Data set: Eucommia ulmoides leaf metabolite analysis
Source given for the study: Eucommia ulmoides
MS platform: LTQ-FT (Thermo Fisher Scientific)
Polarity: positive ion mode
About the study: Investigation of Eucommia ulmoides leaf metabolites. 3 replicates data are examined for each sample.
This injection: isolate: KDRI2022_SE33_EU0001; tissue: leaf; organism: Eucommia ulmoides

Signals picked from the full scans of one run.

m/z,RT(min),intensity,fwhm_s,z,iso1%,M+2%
583.312,41.99,3.2e4,11,1,22,-
1052.602,41.99,2.4e4,19,1,63,-
737.412,41.99,2.4e4,13,1,44,-
1057.557,41.99,2.3e4,16,-,-,-
1055.549,41.99,1.9e4,9,1,63,-
395.219,41.99,1.7e4,11,-,-,-
395.229,41.99,1.4e4,15,-,-,-
309.998,42.03,4.0e4,14,-,-,-
380.032,42.03,3.9e4,25,-,-,-
879.509,42.03,2.8e4,26,1,47,18
755.423,42.03,2.7e4,13,1,49,-
874.554,42.03,2.4e4,24,1,54,-
937.479,42.06,3.5e4,13,1,43,-
694.369,42.10,6.0e4,11,1,38,-
699.324,42.10,4.8e4,11,1,24,-
659.364,42.10,4.7e4,9,1,37,-
694.389,42.10,4.2e4,11,1,43,-
932.523,42.10,3.2e4,25,1,46,-
677.344,42.10,2.5e4,9,1,38,-
353.269,42.10,2.4e4,11,-,-,-
677.365,42.10,2.4e4,11,1,18,-
497.311,42.10,1.8e4,11,-,-,-
347.192,42.10,1.4e4,6,-,-,-
515.322,42.10,1.4e4,9,-,-,-
699.345,42.13,2.8e4,12,1,29,-
235.181,42.17,6.6e4,8,1,22,-
941.474,42.17,1.4e4,16,-,-,-
827.442,42.21,4.1e4,14,1,50,12
822.486,42.21,3.4e4,12,1,58,-
866.565,42.21,1.7e4,21,1,84,-
1188.596,42.21,1.6e4,14,1,56,-
693.347,42.21,1.4e4,14,1,35,-
380.032,42.23,4.4e4,10,-,-,-
311.995,42.23,1.6e4,51,-,-,-
765.404,42.26,1.6e4,14,1,42,-
890.497,42.30,3.1e4,18,1,41,14
890.530,42.30,3.1e4,22,1,37,12
895.485,42.30,2.4e4,18,1,37,-
895.451,42.30,2.1e4,19,1,44,27
651.336,42.30,2.0e4,22,1,56,-
760.449,42.30,1.7e4,12,-,-,-
843.436,42.30,1.5e4,35,-,-,-
895.505,42.33,7.7e4,26,1,59,15
806.412,42.33,4.5e4,11,1,61,10
811.365,42.33,3.2e4,11,1,43,-
617.318,42.33,2.8e4,11,-,-,-
1170.586,42.33,1.8e4,18,1,62,-
646.380,42.33,1.5e4,20,1,34,-
873.523,42.33,1.5e4,15,1,51,-
806.440,42.37,6.4e4,11,1,48,-
811.394,42.37,3.5e4,11,1,45,-
409.162,42.37,2.3e4,9,1,42,-
759.381,42.37,1.6e4,11,1,44,-
599.307,42.37,1.6e4,9,-,-,-
948.518,42.42,7.2e4,15,-,-,-
953.473,42.42,4.3e4,15,1,47,17
387.181,42.42,2.1e4,8,-,-,-
948.495,42.42,1.7e4,11,1,59,-
776.444,42.42,1.4e4,9,1,42,-
838.482,42.45,1.4e4,22,-,-,-
941.474,42.51,1.3e4,13,1,53,-
700.391,42.54,7.9e4,9,1,50,-
309.998,42.54,4.4e4,27,-,-,-
380.032,42.54,3.7e4,16,-,-,-
936.519,42.54,2.1e4,14,1,42,-
705.313,42.54,2.0e4,10,1,41,-
309.999,42.63,3.5e4,9,-,-,-
906.544,42.66,7.1e4,20,1,48,13
911.500,42.66,4.3e4,18,1,54,19
949.522,42.66,3.8e4,14,1,30,-
376.029,42.66,3.3e4,175,-,-,-
1101.698,42.66,2.2e4,285,-,-,-
311.995,42.66,1.7e4,53,-,-,-
906.490,42.66,1.4e4,17,1,56,-
380.032,42.68,4.0e4,23,1,22,-
895.469,42.68,1.7e4,15,1,57,-
948.458,42.68,1.4e4,15,1,52,-
663.336,42.71,3.7e4,11,1,40,-
623.343,42.71,1.4e4,13,-,-,-
906.523,42.71,1.4e4,23,1,55,-
658.380,42.74,2.4e4,10,1,35,-
257.080,42.77,1.3e4,6,-,-,-
737.412,42.82,1.6e4,28,1,56,-
777.404,42.84,5.1e4,9,1,52,-
772.449,42.84,4.5e4,19,1,49,14
249.206,42.84,4.0e4,9,1,15,-
271.183,42.84,2.6e4,14,1,11,-
257.081,42.84,2.5e4,6,-,-,-
266.233,42.84,2.0e4,16,-,-,-
807.416,42.84,1.9e4,13,1,46,-
249.202,42.84,1.9e4,14,-,-,-
271.186,42.84,1.6e4,12,1,18,-
906.508,42.87,1.4e4,11,1,52,-
309.998,42.98,4.2e4,36,-,-,-
734.433,42.98,1.5e4,12,-,-,-
540.947,43.01,1.6e4,9,-,-,-
380.032,43.03,3.5e4,21,1,22,-
469.354,43.03,1.4e4,23,-,-,-
877.494,43.15,3.6e4,23,1,48,-
1034.591,43.15,3.2e4,26,1,59,20
626.362,43.15,1.7e4,25,-,-,-
661.388,43.15,1.6e4,25,-,-,-
793.357,43.15,1.4e4,14,1,45,-
788.444,43.18,5.5e4,14,1,60,-
665.340,43.18,4.6e4,31,-,-,-
793.400,43.18,4.6e4,16,1,66,20
1039.547,43.18,3.1e4,26,1,56,13
476.262,43.18,1.7e4,12,1,29,-
332.668,43.18,1.5e4,7,2,23,-
498.260,43.18,1.4e4,11,-,-,-
678.407,43.21,3.0e4,26,1,31,-
872.539,43.21,2.7e4,23,1,50,-
935.463,43.21,2.0e4,14,1,64,-
625.359,43.24,6.6e4,23,-,-,-
665.321,43.24,6.4e4,25,1,25,5
660.366,43.24,3.4e4,23,1,47,9
930.507,43.24,3.3e4,14,1,46,17
683.362,43.24,3.0e4,25,1,42,-
1118.724,43.24,2.7e4,188,-,-,-
463.306,43.24,2.5e4,20,1,38,-
607.324,43.24,1.6e4,25,-,-,-
681.326,43.24,1.6e4,23,1,35,-
540.947,43.24,1.6e4,81,-,-,-
763.426,43.27,7.2e4,15,1,45,-
308.001,43.27,5.5e4,44,-,-,-
543.369,43.27,2.6e4,17,-,-,-
332.676,43.27,1.8e4,31,-,-,-
763.387,43.27,1.6e4,17,1,55,-
758.432,43.27,1.5e4,17,1,54,37
235.181,43.30,6.9e4,7,1,18,-
705.422,43.30,3.4e4,17,1,41,-
758.470,43.33,5.8e4,17,1,58,20
791.421,43.36,4.4e4,16,1,33,9
786.465,43.36,3.5e4,16,1,39,9
723.432,43.39,1.7e4,17,-,-,-
1050.586,43.42,4.0e4,12,1,60,25
1055.542,43.42,3.0e4,21,1,48,-
308.001,43.50,4.7e4,15,-,-,-
909.484,43.50,2.0e4,24,1,43,-
677.340,43.50,1.7e4,24,1,29,-
774.449,43.53,4.5e4,19,1,38,-
774.425,43.53,4.4e4,18,-,-,-
779.405,43.53,3.2e4,20,1,29,-
779.379,43.53,3.1e4,18,1,39,-
904.529,43.53,2.1e4,44,1,67,-
387.232,43.53,1.6e4,18,2,27,-
311.995,43.53,1.5e4,19,-,-,-
637.359,43.57,6.2e4,18,1,38,7
721.417,43.57,5.0e4,20,1,33,-
888.534,43.57,2.6e4,32,1,68,-
475.306,43.57,2.0e4,13,-,-,-
703.406,43.57,1.6e4,24,1,47,-
774.486,43.57,1.4e4,18,-,-,-
802.460,43.60,7.0e4,16,1,40,11
920.523,43.60,4.0e4,16,1,50,20
925.479,43.60,3.0e4,16,1,43,-
749.410,43.60,3.0e4,27,1,41,-
380.032,43.60,2.9e4,22,-,-,-
677.321,43.60,2.6e4,18,1,35,-
739.428,43.60,2.5e4,22,1,42,-
893.489,43.60,2.5e4,25,1,54,-
795.452,43.60,2.0e4,16,1,34,-
559.363,43.60,2.0e4,18,1,48,-
672.365,43.60,1.5e4,18,1,38,-
744.454,43.60,1.5e4,22,1,45,-
863.515,43.64,5.4e4,18,1,43,11
807.415,43.64,5.1e4,16,1,37,8
772.449,43.64,2.1e4,16,1,47,-
805.512,43.64,1.9e4,18,1,42,-
802.417,43.64,1.7e4,14,1,33,-
863.464,43.64,1.4e4,18,1,36,-
802.445,43.64,1.4e4,14,1,32,-
790.496,43.64,1.3e4,16,-,-,-
858.559,43.68,4.2e4,18,1,46,19
777.404,43.68,3.2e4,16,1,64,-
489.358,43.68,2.4e4,12,1,31,-
577.374,43.68,1.4e4,18,-,-,-
880.513,43.72,2.7e4,28,1,34,-
737.412,43.72,2.5e4,18,1,61,-
755.423,43.72,1.7e4,20,1,51,-
790.445,43.76,4.4e4,14,1,31,-
790.418,43.76,4.3e4,14,-,-,-
806.492,43.76,3.8e4,18,1,45,-
811.447,43.76,3.5e4,18,1,35,-
795.373,43.76,2.8e4,14,1,44,-
881.492,43.76,2.7e4,12,1,60,-
795.400,43.76,2.7e4,14,1,47,-
921.463,43.76,2.2e4,9,1,45,17
921.428,43.76,2.2e4,12,1,53,-
916.472,43.76,2.1e4,9,1,43,-
557.384,43.76,1.8e4,14,-,-,-
863.480,43.76,1.6e4,9,1,68,-
395.218,43.76,1.5e4,14,-,-,-
916.507,43.76,1.5e4,12,-,-,-
879.458,43.76,1.4e4,28,1,48,-
701.427,43.76,1.4e4,11,-,-,-
775.426,43.80,2.9e4,18,1,33,-
874.503,43.80,2.6e4,24,1,46,-
874.537,43.80,2.5e4,24,1,59,23
932.502,43.83,2.4e4,13,1,25,-
937.457,43.83,2.3e4,13,1,53,-
897.487,43.87,3.6e4,11,1,58,-
309.999,43.87,3.3e4,17,1,20,46
932.465,43.87,3.1e4,13,1,48,-
705.326,43.87,2.3e4,11,-,-,-
505.317,43.87,2.2e4,8,-,-,-
937.420,43.87,2.0e4,13,1,64,-
770.470,43.87,1.9e4,13,1,40,-
689.319,43.90,6.8e4,11,1,47,10
684.365,43.90,6.7e4,11,1,33,6
879.510,43.90,5.7e4,28,-,-,-
756.454,43.90,5.1e4,18,1,41,-
487.306,43.90,4.5e4,11,-,-,-
684.385,43.90,3.9e4,11,1,30,-
649.331,43.90,3.9e4,11,1,32,-
760.449,43.90,3.7e4,13,1,30,-
649.348,43.90,2.7e4,11,-,-,-
380.032,43.90,2.6e4,17,-,-,-
765.405,43.90,2.4e4,11,1,33,-
822.487,43.90,1.6e4,23,1,43,-
649.375,43.90,1.4e4,8,-,-,-
793.400,43.94,2.8e4,14,1,56,-
599.410,43.94,1.6e4,12,1,58,-
904.565,43.94,1.6e4,28,-,-,-
761.410,44.01,6.5e4,18,1,36,-
788.444,44.01,2.0e4,16,1,54,-
761.370,44.01,1.4e4,16,1,25,-
890.549,44.04,7.7e4,19,1,48,11
308.001,44.04,4.9e4,48,1,14,-
895.505,44.04,4.2e4,19,1,59,13
930.507,44.04,1.9e4,8,1,52,-
311.995,44.04,1.5e4,28,-,-,-
907.468,44.04,1.4e4,16,1,50,-
935.463,44.04,1.3e4,10,1,52,-
890.530,44.07,2.1e4,17,1,47,-
890.497,44.07,1.7e4,19,1,49,14
861.499,44.20,5.7e4,21,1,49,11
777.404,44.20,5.6e4,19,1,48,-
920.523,44.20,4.6e4,15,1,56,15
925.479,44.20,4.0e4,15,1,36,-
1037.531,44.20,2.3e4,22,1,55,-
235.181,44.23,7.6e4,7,-,-,-
772.449,44.23,5.1e4,21,1,51,-
856.544,44.23,4.1e4,23,1,43,9
1032.576,44.23,2.8e4,20,1,52,-
793.436,44.23,1.8e4,17,1,50,-
861.481,44.26,1.3e4,26,1,69,-
737.412,44.29,2.1e4,15,1,38,-
914.513,44.32,7.3e4,11,1,47,11
919.468,44.32,6.7e4,11,1,56,21
879.475,44.32,3.1e4,9,1,44,-
380.032,44.32,2.9e4,36,-,-,-
888.534,44.32,2.7e4,18,-,-,-
377.042,44.32,2.1e4,13,-,-,-
914.457,44.32,1.6e4,9,1,44,-
919.412,44.32,1.5e4,9,1,40,-
914.492,44.32,1.3e4,9,1,33,-
379.039,44.38,1.5e4,26,-,-,-
758.470,44.41,2.2e4,19,1,50,16
763.425,44.45,4.3e4,22,1,53,10
235.181,44.48,6.7e4,7,1,20,-
540.947,44.48,1.4e4,22,-,-,-
774.465,44.51,4.5e4,24,1,40,9
789.405,44.51,2.6e4,14,1,47,-
784.449,44.51,2.3e4,12,1,45,-
665.390,44.51,1.5e4,41,-,-,-
779.420,44.54,3.4e4,24,1,37,11
1007.557,44.54,2.1e4,22,1,58,-
1002.602,44.57,1.9e4,24,1,49,23
1018.528,44.64,1.7e4,21,1,55,-
1023.552,44.68,6.4e4,21,1,51,17
775.410,44.68,4.1e4,15,1,27,-
775.385,44.68,4.0e4,13,1,44,-
770.430,44.68,3.2e4,24,1,36,-
770.455,44.68,2.7e4,33,1,41,-
735.433,44.68,2.2e4,36,1,48,-
1018.570,44.68,1.9e4,17,1,55,26
377.042,44.68,1.8e4,18,-,-,-
332.279,44.68,1.5e4,10,-,-,-
387.702,44.68,1.3e4,21,-,-,-
1039.547,44.72,7.8e4,17,1,66,21
235.181,44.72,7.8e4,10,1,15,-
877.494,44.72,5.2e4,24,-,-,-
872.539,44.72,5.1e4,22,1,47,-
311.995,44.72,1.8e4,22,-,-,-
1034.520,44.72,1.8e4,17,1,64,-
1034.564,44.72,1.5e4,17,1,81,-
965.548,44.72,1.5e4,17,1,55,-
307.994,44.72,1.4e4,10,-,-,-
786.423,44.78,5.6e4,15,1,34,7
597.327,44.78,4.5e4,13,1,33,-
786.450,44.78,4.4e4,15,-,-,-
393.221,44.78,1.4e4,15,-,-,-
791.379,44.82,4.2e4,32,1,33,-
791.405,44.82,3.7e4,15,-,-,-
380.032,44.82,2.5e4,14,-,-,-
377.041,44.82,1.5e4,11,-,-,-
337.235,44.85,3.8e4,15,1,18,-
379.039,44.85,1.5e4,35,-,-,-
353.269,44.93,4.0e4,10,1,23,-
904.508,44.93,4.0e4,14,1,50,-
904.474,44.93,3.8e4,12,1,53,13
869.492,44.93,3.1e4,12,1,32,-
545.384,44.93,2.8e4,12,1,40,-
707.437,44.93,2.5e4,12,1,44,-
909.428,44.93,2.5e4,12,1,48,-
909.463,44.93,1.8e4,12,-,-,-
497.311,44.97,5.4e4,12,-,-,-
1123.596,44.97,4.0e4,354,1,65,-
1051.620,44.97,3.5e4,10,1,59,-
515.322,44.97,3.1e4,12,-,-,-
1046.665,44.97,2.2e4,10,-,-,-
537.284,44.97,1.5e4,12,1,35,-
378.035,45.02,6.5e4,41,-,-,-
308.001,45.02,5.4e4,45,-,-,-
380.032,45.05,2.2e4,9,-,-,-
751.428,45.09,1.9e4,32,1,48,-
733.417,45.09,1.9e4,12,1,40,-
555.369,45.09,1.4e4,22,1,37,-
235.181,45.13,5.9e4,10,-,-,-
920.467,45.13,4.3e4,13,1,48,14
920.502,45.13,3.1e4,13,1,55,18
925.421,45.13,2.8e4,13,1,40,-
717.422,45.13,2.6e4,15,1,32,-
561.379,45.13,2.5e4,13,1,28,-
885.486,45.13,2.1e4,13,1,44,-
705.383,45.13,1.5e4,15,1,47,-
1005.541,45.13,1.4e4,17,1,63,-
573.379,45.13,1.4e4,9,-,-,-
705.422,45.13,1.4e4,10,-,-,-
651.390,45.17,2.4e4,13,1,64,-
311.995,45.17,1.4e4,17,-,-,-
1000.586,45.17,1.4e4,20,-,-,-
376.038,45.22,7.9e4,18,1,18,-
904.509,45.22,4.2e4,13,1,54,11
910.487,45.22,3.8e4,13,-,-,-
904.474,45.22,3.3e4,13,1,51,-
545.384,45.22,2.1e4,13,-,-,-
869.491,45.22,1.8e4,13,-,-,-
909.428,45.26,2.0e4,13,1,37,-
909.463,45.26,1.5e4,13,1,50,-
779.420,45.30,3.4e4,24,1,37,-
774.465,45.39,4.7e4,19,1,32,-
789.405,45.39,2.5e4,15,1,36,-
920.467,45.43,2.7e4,14,1,45,-
920.503,45.43,2.4e4,14,-,-,-
941.510,45.43,2.3e4,14,-,-,-
925.457,45.43,1.5e4,11,-,-,-
561.379,45.43,1.5e4,11,-,-,-
885.486,45.43,1.4e4,11,-,-,-
733.415,45.46,5.6e4,11,1,40,-
936.555,45.46,3.2e4,14,1,48,19
728.459,45.46,3.1e4,11,1,48,-
749.410,45.46,2.7e4,11,1,41,-
872.521,45.46,2.6e4,29,-,-,-
397.238,45.46,2.1e4,6,-,-,-
744.454,45.46,2.1e4,14,1,45,-
893.489,45.49,7.1e4,28,1,47,13
888.515,45.49,3.4e4,15,1,49,-
888.481,45.49,3.3e4,26,1,52,14
756.454,45.49,1.6e4,21,1,45,-
235.181,45.53,5.2e4,9,1,24,-
1016.581,45.53,4.9e4,14,1,56,16
1021.536,45.53,3.1e4,14,1,61,-
893.435,45.53,1.8e4,26,1,46,19
861.481,45.57,2.2e4,19,1,34,17
311.995,45.57,1.4e4,30,-,-,-
873.524,45.57,1.3e4,29,-,-,-
235.181,45.61,7.5e4,96,-,-,-
861.499,45.61,6.2e4,21,1,45,11
856.544,45.61,3.5e4,21,1,39,-
877.443,45.61,3.4e4,29,1,50,13
872.488,45.61,3.0e4,29,1,47,15
888.569,45.61,2.4e4,21,1,44,-
893.525,45.61,2.0e4,21,1,49,-
877.526,45.61,1.5e4,24,1,49,-
861.450,45.61,1.4e4,21,1,44,-
747.394,45.67,1.4e4,10,-,-,-
773.369,45.74,3.1e4,13,1,54,12
773.395,45.74,2.9e4,13,1,53,-
768.414,45.74,2.4e4,11,1,45,-
768.440,45.74,2.1e4,11,1,56,-
987.591,45.74,1.8e4,35,1,45,24
1004.617,45.77,7.2e4,37,1,57,18
1009.573,45.77,6.4e4,37,1,58,19
751.428,45.77,3.3e4,10,1,41,-
589.374,45.77,1.9e4,11,-,-,-
789.384,45.77,1.4e4,10,1,37,-
376.038,45.80,7.6e4,13,1,19,-
308.001,45.83,4.9e4,38,-,-,-
1020.611,45.83,3.3e4,36,1,53,22
761.410,45.83,2.1e4,36,-,-,-
952.550,45.83,1.5e4,11,-,-,-
627.463,45.83,1.3e4,22,-,-,-
309.998,45.86,3.6e4,26,-,-,-
957.505,45.86,1.6e4,11,1,52,-
1025.566,45.89,2.1e4,23,1,66,-
768.454,46.02,4.8e4,8,1,54,-
773.369,46.02,2.3e4,10,1,49,-
731.399,46.02,2.0e4,10,1,42,-
